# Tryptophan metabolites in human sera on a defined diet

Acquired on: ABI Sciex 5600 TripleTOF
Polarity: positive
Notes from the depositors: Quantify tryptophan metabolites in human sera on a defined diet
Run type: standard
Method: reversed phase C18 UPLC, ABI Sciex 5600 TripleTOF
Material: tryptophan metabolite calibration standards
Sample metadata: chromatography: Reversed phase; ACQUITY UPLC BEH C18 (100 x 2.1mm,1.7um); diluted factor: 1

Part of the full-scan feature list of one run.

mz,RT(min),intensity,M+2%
139.125,14.11,1.9e2,-
207.198,14.11,1.7e2,-
271.147,14.11,1.7e2,-
301.115,14.11,1.7e2,-
225.137,14.11,1.4e2,-
237.138,14.11,1.3e2,-
167.052,14.11,1.2e2,-
153.073,14.11,1.2e2,-
285.169,14.11,1.1e2,-
138.142,14.11,1.1e2,-
181.105,14.11,1.1e2,-
327.182,14.11,1.0e2,-
249.174,14.11,9.6e1,-
297.166,14.11,8.5e1,-
107.095,14.11,6.7e1,-
135.058,14.11,6.2e1,-
221.179,14.15,2.2e2,-
341.137,14.15,2.2e2,-
377.313,14.15,1.7e2,-
251.211,14.15,1.6e2,-
125.106,14.15,1.3e2,-
297.279,14.15,1.3e2,-
381.199,14.15,1.0e2,-
271.186,14.15,9.9e1,-
105.043,14.15,8.6e1,-
372.150,14.15,8.3e1,-
95.057,14.15,8.0e1,-
116.154,14.15,7.9e1,-
52.009,14.15,7.7e1,-
307.230,14.15,5.7e1,-
215.151,14.18,2.3e2,-
218.137,14.18,2.3e2,-
283.209,14.18,2.2e2,-
251.156,14.18,1.8e2,-
109.111,14.18,1.7e2,-
115.104,14.18,1.6e2,-
243.914,14.18,1.6e2,-
226.978,14.18,1.6e2,-
225.116,14.18,1.5e2,-
151.127,14.18,1.5e2,-
